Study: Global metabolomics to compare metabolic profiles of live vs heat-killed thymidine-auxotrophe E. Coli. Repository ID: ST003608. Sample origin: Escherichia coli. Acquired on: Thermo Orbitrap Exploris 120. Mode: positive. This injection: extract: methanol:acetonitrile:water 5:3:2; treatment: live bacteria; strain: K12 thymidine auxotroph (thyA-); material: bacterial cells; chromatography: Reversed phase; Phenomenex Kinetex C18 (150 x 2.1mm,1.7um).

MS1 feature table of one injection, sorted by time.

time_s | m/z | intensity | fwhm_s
211 | 158.986 | 2.9e4 | 8
211 | 99.512 | 5.6e5 | 16
211 | 112.520 | 1.6e5 | 9
211 | 105.043 | 3.6e4 | 14
211 | 115.964 | 3.4e4 | 20
211 | 127.106 | 3.1e4 | 13
212 | 541.121 | 2.3e5 | 6
212 | 146.048 | 3.6e4 | 11
212 | 410.187 | 2.9e4 | 11
212 | 122.071 | 4.8e5 | 12
212 | 95.061 | 2.3e5 | 8
212 | 107.061 | 2.1e5 | 5
212 | 175.098 | 2.0e5 | 2
212 | 202.109 | 1.9e5 | 13
212 | 154.097 | 9.2e4 | 7
212 | 181.108 | 7.3e4 | 11
212 | 124.051 | 7.0e4 | 8
212 | 108.056 | 6.5e4 | 5
212 | 117.066 | 5.0e4 | 11
212 | 214.109 | 5.0e4 | 2
212 | 557.095 | 4.1e4 | 6
212 | 141.085 | 3.9e4 | 4
212 | 119.086 | 3.1e4 | 11
212 | 255.232 | 2.9e4 | 4
212 | 139.074 | 2.9e4 | 4
212 | 109.076 | 1.4e5 | 11
212 | 543.118 | 6.9e4 | 4
212 | 119.037 | 6.1e4 | 8
212 | 164.093 | 4.2e4 | 30
212 | 195.102 | 3.3e4 | 21
213 | 776.233 | 2.5e5 | 4
213 | 781.188 | 8.4e4 | 4
213 | 564.197 | 7.5e4 | 5
213 | 133.033 | 3.6e4 | 5
213 | 138.066 | 1.7e5 | 7
213 | 134.071 | 8.7e4 | 9
213 | 162.090 | 5.0e4 | 9
213 | 163.965 | 3.5e4 | 23
213 | 97.076 | 7.1e5 | 3
213 | 101.035 | 5.2e5 | 8
213 | 161.082 | 3.9e5 | 7
213 | 179.093 | 3.0e5 | 7
213 | 125.090 | 2.6e5 | 8
213 | 175.098 | 2.3e5 | 5
213 | 115.050 | 1.9e5 | 7
213 | 167.093 | 1.5e5 | 7
213 | 120.056 | 1.4e5 | 13
213 | 98.071 | 1.3e5 | 8
213 | 166.097 | 1.1e5 | 8
213 | 121.064 | 8.8e4 | 7
213 | 156.077 | 8.7e4 | 13
213 | 177.077 | 8.4e4 | 8
213 | 176.106 | 8.4e4 | 9
213 | 164.101 | 7.6e4 | 7
213 | 193.108 | 7.2e4 | 8
213 | 147.067 | 6.9e4 | 6
213 | 214.109 | 6.5e4 | 1
213 | 96.056 | 6.4e4 | 5
213 | 519.139 | 6.3e4 | 6
213 | 84.064 | 6.0e4 | 7
213 | 166.134 | 5.8e4 | 8
213 | 149.095 | 4.3e4 | 8
213 | 183.088 | 3.5e4 | 11
213 | 854.602 | 3.1e4 | 4
213 | 195.088 | 3.1e4 | 11
213 | 195.160 | 3.0e4 | 5
213 | 150.103 | 1.6e5 | 12
213 | 540.160 | 1.5e5 | 6
213 | 189.113 | 1.1e5 | 7
213 | 229.120 | 9.8e4 | 12
213 | 216.124 | 9.0e4 | 7
213 | 371.163 | 8.2e4 | 6
213 | 173.082 | 8.1e4 | 7
213 | 159.067 | 6.1e4 | 6
213 | 100.063 | 5.9e4 | 6
213 | 111.075 | 5.6e4 | 7
213 | 191.093 | 5.1e4 | 9
213 | 125.084 | 3.6e4 | 11
213 | 256.131 | 3.4e4 | 15
213 | 72.044 | 3.2e4 | 4
214 | 542.121 | 8.8e4 | 7
214 | 614.180 | 3.8e4 | 11
214 | 311.164 | 3.7e4 | 5
214 | 232.156 | 3.4e4 | 5
214 | 727.509 | 3.2e4 | 6
214 | 157.079 | 3.1e4 | 2
214 | 111.079 | 2.9e4 | 4
214 | 180.149 | 2.9e4 | 3
214 | 178.134 | 2.9e4 | 4
214 | 470.436 | 5.8e4 | 5
214 | 100.040 | 4.8e4 | 10
214 | 67.799 | 3.8e4 | 11
214 | 123.079 | 4.4e5 | 6
214 | 142.098 | 1.3e5 | 5
214 | 180.124 | 1.2e5 | 6
214 | 96.068 | 1.1e5 | 6
214 | 231.135 | 9.5e4 | 7
214 | 114.103 | 9.2e4 | 5
214 | 233.151 | 8.1e4 | 8
214 | 128.082 | 7.6e4 | 15
